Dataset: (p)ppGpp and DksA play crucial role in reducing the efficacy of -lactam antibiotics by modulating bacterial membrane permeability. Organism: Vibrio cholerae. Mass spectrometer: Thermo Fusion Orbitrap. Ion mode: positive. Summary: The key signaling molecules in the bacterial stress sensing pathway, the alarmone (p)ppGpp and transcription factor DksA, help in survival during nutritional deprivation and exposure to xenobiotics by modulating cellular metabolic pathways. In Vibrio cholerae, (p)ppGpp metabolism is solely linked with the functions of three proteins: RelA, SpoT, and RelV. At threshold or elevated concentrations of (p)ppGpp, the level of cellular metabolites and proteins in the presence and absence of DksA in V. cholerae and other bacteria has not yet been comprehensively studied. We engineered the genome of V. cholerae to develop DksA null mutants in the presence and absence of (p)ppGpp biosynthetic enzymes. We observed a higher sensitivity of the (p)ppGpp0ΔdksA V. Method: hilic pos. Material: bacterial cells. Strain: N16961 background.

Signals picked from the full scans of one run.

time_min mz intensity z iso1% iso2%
0.13 114.893 1.7e5 - - -
0.28 136.940 2.8e5 - - -
0.34 114.092 7.7e5 - - -
0.34 138.066 8.0e4 - - -
0.40 193.143 1.2e5 - - -
0.46 112.896 4.8e5 - - -
0.46 114.894 8.1e4 - - -
0.81 80.050 2.3e5 - - -
0.87 591.403 1.5e5 - - -
0.90 504.324 3.6e6 1 31 5
0.90 545.351 1.3e6 1 34 -
0.90 492.324 9.3e5 1 29 -
0.90 603.403 5.8e5 - - -
0.90 532.355 5.5e5 - - -
0.90 525.253 5.1e5 1 29 -
0.90 678.507 3.4e5 1 39 -
0.90 475.297 2.9e5 1 28 -
0.90 343.074 2.5e5 - - -
0.90 487.297 2.2e5 1 31 -
0.90 533.350 2.1e5 - - -
0.90 403.111 1.8e5 - - -
0.90 336.311 1.7e5 1 20 -
0.90 704.523 1.7e5 1 39 -
0.90 416.268 1.6e5 - - -
0.90 389.095 1.3e5 - - -
0.90 676.491 1.2e5 1 43 -
0.90 520.355 1.0e5 - - -
0.93 785.473 5.7e5 1 44 15
0.93 460.294 1.5e5 1 25 -
0.93 380.337 8.1e4 - - -
0.96 738.528 1.1e7 1 43 11
0.96 549.488 4.5e6 1 39 7
0.96 764.544 4.4e6 1 45 19
0.96 736.513 2.8e6 1 43 -
0.96 575.504 1.3e6 1 43 -
0.96 721.502 1.1e6 1 40 9
0.96 759.457 1.1e6 1 42 -
0.96 547.472 1.0e6 1 36 -
0.96 792.575 3.6e5 1 43 11
0.96 747.517 3.3e5 1 41 -
0.96 757.442 2.4e5 - - -
0.96 577.519 2.4e5 1 45 -
0.96 719.486 2.4e5 1 38 -
0.96 778.559 1.5e5 - - -
0.96 779.555 1.3e5 - - -
0.96 752.544 7.9e4 - - -
0.96 693.470 7.8e4 - - -
0.99 711.495 1.1e6 - - -
0.99 712.512 9.3e5 1 40 10
0.99 710.497 7.7e5 - - -
0.99 523.472 5.6e5 1 37 7
0.99 521.457 3.6e5 1 35 -
0.99 684.482 1.2e5 1 35 -
0.99 695.486 9.4e4 1 39 -
1.02 670.468 7.5e6 1 45 10
1.02 698.499 2.4e6 1 46 11
1.02 691.397 1.1e6 1 43 -
1.02 716.401 7.1e5 - - -
1.02 531.274 4.2e5 - - -
1.02 642.436 3.4e5 - - -
1.02 719.428 3.2e5 - - -
1.02 653.441 2.9e5 1 44 -
1.02 680.480 2.6e5 1 34 -
1.02 663.454 1.1e5 1 52 -
1.02 536.165 9.7e4 1 39 -
1.05 315.253 1.7e6 1 19 -
1.05 502.316 1.1e6 - - -
1.05 523.245 4.7e5 - - -
1.05 332.280 4.3e5 - - -
1.05 540.535 1.6e5 - - -
1.05 568.566 8.3e4 - - -
1.08 434.312 1.8e6 1 23 3
1.08 751.512 1.2e6 1 46 12
1.08 398.241 5.6e5 1 20 -
1.08 421.317 5.2e5 1 28 -
1.08 392.255 3.8e5 - - -
1.08 550.446 3.6e5 - - -
1.08 409.281 2.9e5 - - -
1.08 512.504 2.7e5 - - -
1.08 662.475 2.5e5 1 29 -
1.08 427.247 2.4e5 - - -
1.08 664.491 2.0e5 1 28 -
1.08 690.507 1.5e5 1 34 -
1.08 456.442 1.4e5 - - -
1.08 484.473 1.3e5 - - -
1.08 809.565 1.2e5 - - -
1.08 408.368 9.7e4 - - -
1.08 328.321 8.5e4 - - -
1.08 407.302 8.1e4 - - -
1.11 393.286 1.2e8 1 23 3
1.11 453.167 2.3e7 1 27 6
1.11 376.260 2.2e7 1 23 2
1.11 768.538 1.2e7 1 47 11
1.11 414.216 6.9e6 - - -
1.11 789.467 3.1e6 1 46 12
1.11 828.419 1.2e6 1 48 14
1.11 437.193 1.0e6 1 28 -
1.11 773.494 3.2e5 - - -
1.11 372.347 2.8e5 1 29 -
1.11 482.405 2.5e5 - - -
1.11 526.431 2.3e5 - - -
1.11 432.126 2.2e5 - - -
1.11 438.379 2.2e5 1 25 -
1.11 468.390 2.2e5 - - -
1.11 570.458 2.1e5 - - -
1.11 851.398 2.0e5 1 37 -
1.11 432.347 2.0e5 - - -
1.11 449.349 2.0e5 1 25 -
1.11 446.253 1.9e5 - - -
1.11 496.421 1.6e5 - - -
1.11 424.364 1.6e5 - - -
1.11 540.447 1.5e5 - - -
1.11 452.394 1.5e5 - - -
1.11 415.106 1.4e5 - - -
1.11 584.473 1.2e5 - - -
1.11 279.123 1.2e5 - - -
1.11 277.107 1.2e5 - - -
1.11 394.352 1.1e5 - - -
1.11 133.065 1.1e5 - - -
1.11 331.284 1.0e5 - - -
1.11 429.228 9.9e4 - - -
1.11 628.499 9.8e4 - - -
1.11 494.253 8.9e4 - - -
1.11 518.311 8.9e4 - - -
1.11 348.311 8.5e4 - - -
1.11 489.318 8.4e4 - - -
1.11 672.526 7.5e4 - - -
1.11 445.293 7.4e4 - - -
1.14 432.238 1.5e8 1 26 4
1.14 415.212 9.3e7 1 26 4
1.14 846.442 2.1e7 1 53 16
1.14 867.371 5.9e6 1 52 17
1.14 119.086 3.2e6 1 10 -
1.14 281.138 2.5e6 1 16 -
1.14 397.201 1.2e6 1 24 -
1.14 295.118 1.2e6 1 18 -
1.14 135.080 8.7e5 1 7 -
1.14 344.316 2.8e5 - - -
1.14 422.348 2.2e5 - - -
1.14 512.415 1.9e5 - - -
1.14 614.484 1.7e5 - - -
1.14 107.086 1.6e5 - - -
1.14 450.380 1.5e5 - - -
1.14 556.442 1.5e5 - - -
1.14 300.290 1.5e5 - - -
1.14 658.510 1.4e5 - - -
1.14 429.861 1.3e5 - - -
1.14 644.494 1.2e5 - - -
1.14 434.635 1.2e5 - - -
1.14 516.295 1.1e5 - - -
1.14 387.311 1.0e5 - - -
1.14 431.710 1.0e5 - - -
1.14 484.384 9.6e4 - - -
1.14 105.898 9.1e4 - - -
1.14 127.039 8.8e4 - - -
1.14 299.149 8.7e4 - - -
1.14 417.469 8.0e4 - - -
1.14 118.065 7.6e4 - - -
1.17 272.258 5.3e5 1 16 -
1.17 488.301 2.5e5 1 31 -
1.17 316.285 1.6e5 - - -
1.17 244.227 1.3e5 - - -
1.17 686.463 9.9e4 - - -
1.17 256.264 7.5e4 - - -
1.20 473.265 6.9e6 1 28 4
1.20 460.269 1.8e6 1 27 4
1.20 506.275 2.9e5 - - -
1.20 511.303 2.6e5 1 25 -
1.20 311.258 2.2e5 - - -
1.20 493.292 2.1e5 - - -
1.20 238.099 1.8e5 - - -
1.20 527.204 1.7e5 - - -
1.20 448.233 1.4e5 - - -
1.23 485.287 6.6e5 1 25 -
1.23 467.277 5.1e5 1 22 -
1.23 483.272 3.0e5 1 22 -
1.23 465.261 2.0e5 1 24 -
1.23 449.266 1.5e5 - - -
1.23 313.274 1.2e5 - - -
1.23 521.228 9.1e4 - - -
1.23 469.163 8.9e4 - - -
1.26 316.212 5.6e5 1 17 -
1.26 112.896 2.0e5 - - -
1.26 845.529 1.7e5 - - -
1.26 501.353 1.5e5 - - -
1.26 251.185 1.1e5 - - -
1.29 744.554 2.4e5 - - -
1.29 136.940 1.7e5 - - -
1.29 383.264 1.0e5 - - -
1.29 748.512 1.0e5 1 39 -
1.29 499.338 8.2e4 - - -
1.32 716.523 4.9e6 1 43 8
1.32 728.463 4.5e5 1 43 -
1.32 730.538 1.5e5 - - -
1.32 363.178 1.1e5 - - -
1.32 702.507 8.4e4 - - -
1.35 690.507 9.8e6 1 39 9
1.35 688.492 6.9e6 1 41 -
1.35 290.269 3.4e6 1 17 -
1.35 662.476 2.6e6 1 40 -
1.35 664.493 5.8e5 1 34 11
1.35 344.316 5.7e5 - - -
1.35 660.460 4.6e5 1 38 -
1.35 726.447 3.2e5 1 40 -
1.35 372.347 1.4e5 - - -
1.35 700.431 1.0e5 - - -
1.35 676.492 7.5e4 - - -
1.37 330.337 1.4e7 1 21 6
1.37 452.277 7.7e6 1 22 -
1.37 480.309 5.9e6 1 24 3
1.37 356.352 3.2e6 1 26 2
1.37 374.363 3.1e6 1 24 2
1.37 337.105 2.1e6 1 15 7
1.37 358.368 1.2e6 1 25 2
1.37 485.359 8.5e5 1 29 4
1.37 299.149 8.4e5 1 19 -
1.37 343.296 8.4e5 1 18 -
1.37 243.183 8.1e5 2 28 -
1.37 402.394 4.8e5 1 23 -
1.37 400.379 3.8e5 1 29 -
1.37 316.176 3.4e5 1 13 -
1.37 165.076 2.8e5 - - -
1.37 634.444 2.7e5 1 36 -
1.37 482.324 2.7e5 1 23 -
1.37 316.321 2.5e5 1 17 -
1.37 706.502 2.5e5 1 52 -
1.37 364.261 2.3e5 1 17 -
1.37 371.327 2.2e5 1 20 -
1.37 335.254 2.1e5 - - -
1.37 288.290 2.1e5 - - -
1.37 362.327 2.0e5 1 16 -
1.37 521.335 2.0e5 - - -
1.37 636.460 1.9e5 1 44 -
1.37 704.486 1.6e5 1 52 -
1.37 399.358 1.6e5 - - -
1.37 354.337 1.5e5 - - -
1.37 311.258 1.2e5 - - -
1.37 678.471 1.1e5 - - -
1.37 581.240 1.1e5 - - -
1.37 427.390 1.0e5 - - -
1.37 732.518 9.4e4 1 44 -
1.37 272.259 8.4e4 - - -
1.40 274.274 3.7e7 1 17 1
1.40 302.306 2.4e7 1 20 5
1.40 454.293 1.0e7 1 23 3
1.40 318.300 6.5e6 1 19 1
1.40 346.332 3.0e6 1 19 -
1.40 426.262 1.2e6 1 20 -
1.40 492.249 4.9e5 1 21 -
1.40 490.233 3.7e5 1 26 -
1.40 304.248 3.1e5 1 24 -
1.40 518.264 2.9e5 1 23 -
1.40 494.324 1.7e5 1 32 -
1.40 306.264 1.6e5 1 16 -
1.40 356.256 1.5e5 - - -
1.40 288.253 1.2e5 1 15 -
1.40 135.081 1.2e5 - - -
1.40 424.246 1.0e5 - - -
1.40 258.279 1.0e5 - - -
1.40 436.282 9.5e4 - - -
1.40 286.310 9.4e4 - - -
1.40 381.251 8.4e4 - - -
1.40 321.131 7.8e4 - - -
1.43 136.940 2.7e5 - - -
1.43 230.248 1.2e5 - - -
1.43 530.205 9.0e4 - - -
1.46 140.002 8.9e4 - - -
1.52 298.097 1.7e5 1 12 -
1.52 245.186 1.4e5 1 13 -
1.52 164.093 1.4e5 1 8 -
1.58 296.136 1.6e6 1 13 1
1.58 112.896 3.7e5 - - -
1.58 218.211 1.2e5 1 12 -
1.61 114.893 1.3e5 - - -
1.67 358.368 3.8e5 1 22 -
1.67 402.394 8.6e4 1 25 -
1.70 330.337 5.0e6 1 22 2
1.70 374.363 6.0e5 1 22 -
1.70 79.021 4.9e5 1 2 6
1.73 346.332 7.6e5 1 22 2
1.73 316.321 8.2e4 1 23 -
1.76 302.306 1.1e7 1 19 2
1.76 754.926 1.3e5 - - -
1.76 777.852 8.2e4 - - -
1.76 775.855 7.7e4 - - -
1.79 318.300 2.8e6 1 20 2
1.79 756.923 1.1e5 - - -
1.79 752.929 1.0e5 - - -
1.81 274.274 3.2e7 1 16 1
1.84 168.066 1.3e5 1 11 -
1.87 311.099 2.3e5 - - -
1.90 290.269 4.3e5 1 20 -
1.93 246.243 4.0e6 1 15 1
1.93 286.310 1.9e5 1 19 -
1.96 139.050 7.7e4 1 8 -
2.02 480.309 2.8e5 1 24 3
2.02 737.990 1.6e5 - - -
2.02 358.980 7.8e4 - - -
2.05 713.067 3.2e6 1 8 79
2.05 711.070 2.7e6 1 8 -
2.05 717.061 1.4e6 1 6 42
2.05 338.050 3.8e5 - - -
2.05 285.047 3.5e5 - - -
2.05 733.996 3.3e5 1 7 86
2.05 707.076 3.2e5 1 7 -
2.05 340.047 3.1e5 - - -
2.05 287.044 2.4e5 - - -
2.05 283.050 2.3e5 - - -
2.05 553.059 2.0e5 - - -
2.05 336.053 1.9e5 - - -
2.05 177.044 1.7e5 - - -
2.05 716.061 1.7e5 - - -
2.05 551.062 1.4e5 - - -
2.05 730.002 1.4e5 - - -
2.05 391.054 1.3e5 - - -
2.05 342.044 1.2e5 - - -
2.05 444.057 1.1e5 1 23 -
2.05 874.074 1.0e5 1 78 54
2.05 497.060 9.4e4 1 16 -
2.05 873.075 8.8e4 - - -
2.05 289.041 7.6e4 - - -
2.05 739.988 7.6e4 - - -
2.08 709.073 1.4e6 1 7 -
2.08 454.293 5.6e5 1 23 3
2.08 731.999 2.9e5 - - -
2.08 552.060 2.4e5 - - -
2.08 721.055 1.9e5 1 5 25
2.08 554.057 1.9e5 1 55 39
2.08 179.041 1.7e5 - - -
2.08 446.054 1.3e5 1 14 60
2.08 499.057 1.3e5 1 11 70
2.08 393.051 1.2e5 - - -
2.08 550.063 1.1e5 - - -
2.08 605.064 8.4e4 1 57 97
2.14 452.277 4.0e5 1 22 -
2.17 262.238 3.5e5 1 14 -
2.17 288.253 2.7e5 1 17 -
2.17 754.926 1.4e5 - - -
2.17 756.923 1.3e5 - - -
2.17 752.929 1.2e5 - - -
2.17 272.295 8.9e4 1 17 -
2.20 218.212 3.8e6 1 13 1
2.20 426.262 9.6e4 1 25 -
2.20 775.855 8.1e4 - - -
2.23 231.170 2.9e5 1 14 -
2.23 326.378 8.9e4 1 24 -
2.26 473.265 1.3e5 1 31 -
2.29 244.264 3.7e5 1 17 -
2.29 114.893 1.5e5 - - -
2.32 124.039 6.1e6 1 6 -
2.32 112.896 4.1e5 - - -
2.32 336.691 9.0e4 - - -
2.32 360.363 8.6e4 1 33 -
2.32 262.758 8.4e4 - - -
2.32 260.761 8.4e4 - - -
2.35 252.109 8.6e4 1 12 -
2.40 332.331 6.4e6 1 24 3
2.40 282.120 8.7e4 1 12 -
2.43 290.269 3.7e5 1 17 -
2.43 136.062 3.4e5 1 6 -
2.55 304.300 1.3e7 1 22 2
2.55 311.040 2.4e5 1 11 7
2.55 212.958 1.9e5 1 6 15
2.55 138.043 1.7e5 1 7 -
2.55 182.104 1.2e5 1 8 -
2.58 137.046 1.1e7 1 5 -
2.58 175.002 4.7e6 1 6 8
2.58 159.028 3.7e5 1 6 -
2.58 273.084 3.0e5 1 11 -
2.58 195.099 1.0e5 1 10 -
2.61 453.167 1.8e5 - - -
2.64 326.110 5.0e5 - - -
2.64 364.065 2.3e5 1 15 9
2.64 356.965 1.5e5 1 11 47
2.67 284.331 1.6e5 1 24 -
2.67 312.326 1.4e5 1 19 -
2.76 288.192 7.5e4 1 16 -
2.79 268.104 1.7e6 1 11 1
2.81 286.311 5.9e5 1 20 -
2.81 291.049 5.3e5 1 11 8
2.81 302.305 2.8e5 1 21 -
2.84 256.300 2.2e5 1 17 -
2.87 336.046 9.4e4 1 13 -
2.90 314.064 5.5e6 1 12 7
2.90 276.108 4.5e6 1 12 1
2.90 589.164 9.1e5 1 24 5
2.90 334.161 7.2e5 1 14 1
2.90 298.090 6.8e5 1 12 1
2.90 573.190 5.6e5 1 25 -
2.90 321.166 4.6e5 1 15 -
2.90 352.020 3.3e5 1 12 14
2.90 186.076 1.5e5 - - -
2.90 551.208 1.4e5 1 21 -
2.90 425.952 1.1e5 1 12 49
2.90 138.055 1.0e5 - - -
2.99 359.229 8.6e4 1 17 -
3.05 302.196 9.6e6 1 16 1
3.05 258.279 3.4e6 1 18 1
3.05 233.150 3.4e5 - - -
3.05 220.118 2.2e5 - - -
